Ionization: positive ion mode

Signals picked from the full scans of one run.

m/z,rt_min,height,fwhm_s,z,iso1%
710.370,7.14,2.9e2,3,1,65
351.216,7.14,2.2e2,4,-,-
364.132,7.14,2.1e2,5,-,-
195.137,7.14,1.3e2,5,-,-
383.151,7.14,8.7e1,3,-,-
365.144,7.14,6.7e1,6,-,-
352.224,7.14,6.5e1,5,-,-
276.209,7.15,1.2e2,5,-,-
266.061,7.15,6.8e1,5,-,-
149.133,7.15,4.7e1,4,-,-
195.141,7.15,1.4e2,5,-,-
112.016,7.25,4.3e1,29,-,-
527.156,7.26,1.1e2,5,-,-
113.966,7.37,6.9e1,44,-,-
186.959,7.39,5.8e1,16,-,-
130.968,7.42,7.8e1,116,-,-
165.126,7.49,8.1e1,8,-,-
323.084,7.49,6.0e1,2,-,-
165.129,7.50,6.7e1,9,-,-
147.118,7.50,4.8e1,3,-,-
186.959,7.55,4.9e1,7,-,-
714.395,7.56,2.5e2,3,1,67
195.139,7.56,2.0e2,4,-,-
277.218,7.56,1.6e2,4,-,-
717.411,7.56,9.9e1,3,-,-
385.168,7.56,8.7e1,5,1,26
612.291,7.56,4.7e1,4,-,-
278.225,7.56,4.5e1,4,-,-
295.227,7.57,2.6e2,6,1,25
366.153,7.57,7.8e1,6,-,-
213.150,7.57,4.5e1,5,-,-
149.133,7.58,5.1e1,6,-,-
113.964,7.64,5.5e1,5,-,-
179.143,7.66,2.7e2,5,-,-
161.132,7.66,2.2e2,5,-,-
482.233,7.66,1.6e2,4,1,46
269.088,7.67,8.5e1,6,-,-
271.089,7.68,6.0e1,4,-,-
567.318,7.90,8.1e1,6,-,-
549.304,7.91,1.0e2,8,-,-
112.017,7.92,4.5e1,21,-,-
141.959,7.92,4.5e1,10,-,-
186.962,7.95,5.6e1,3,-,-
158.962,8.12,1.7e2,233,-,-
128.953,8.13,6.1e1,86,1,7
186.958,8.13,6.0e1,13,-,-
130.966,8.14,6.5e1,3,-,-
130.968,8.35,7.3e1,20,-,-
186.959,8.41,6.3e1,14,-,-
141.963,8.41,6.0e1,28,-,-
113.966,8.47,7.4e1,77,-,-
130.969,8.54,7.3e1,16,-,-
186.963,8.63,5.8e1,7,-,-
112.017,8.65,4.7e1,31,-,-
128.957,8.68,6.2e1,4,-,-
186.958,8.71,5.4e1,5,-,-
112.016,8.74,5.4e1,32,-,-
141.962,8.74,4.4e1,8,-,-
186.962,8.76,6.1e1,4,-,-
130.968,8.89,6.7e1,30,-,-
186.960,8.91,5.3e1,6,-,-
141.963,8.93,4.7e1,3,-,-
128.953,8.97,6.0e1,20,-,-
432.239,9.02,1.3e2,16,-,-
474.253,9.02,6.0e1,8,1,31
105.071,9.03,4.8e1,8,-,-
387.181,9.04,4.6e2,10,1,27
418.224,9.04,1.1e2,18,-,-
141.965,9.12,5.0e1,7,-,-
128.953,9.14,5.0e1,11,-,-
409.167,9.14,4.4e1,4,-,-
113.965,9.23,6.7e1,135,-,-
158.963,9.27,1.5e2,122,-,-
186.959,9.36,6.0e1,12,-,-
128.952,9.37,4.4e1,4,-,-
130.967,9.50,5.8e1,16,-,-
141.960,9.51,4.6e1,5,-,-
186.959,9.56,5.4e1,4,-,-
186.962,9.69,5.1e1,5,-,-
186.959,9.79,5.6e1,9,-,-
141.962,9.86,5.6e1,26,-,-
186.956,9.90,4.7e1,3,-,-
186.959,9.97,5.5e1,16,-,-
130.966,9.98,4.5e1,4,-,-
130.968,10.07,5.2e1,40,-,-
141.960,10.10,4.3e1,8,-,-
730.283,10.16,5.9e1,9,-,-
694.402,10.17,6.3e1,10,-,-
659.366,10.17,4.4e1,7,-,-
141.963,10.18,4.6e1,8,-,-
353.270,10.20,1.3e2,12,-,-
367.147,10.20,5.1e1,10,-,-
367.155,10.21,4.7e1,4,-,-
699.363,10.22,4.9e1,8,-,-
141.961,10.32,4.3e1,11,-,-
519.332,10.34,6.2e1,10,-,-
130.970,10.38,4.5e1,13,-,-
186.962,10.43,4.5e1,6,-,-
694.401,10.43,1.3e2,11,-,-
730.292,10.43,1.3e2,4,-,-
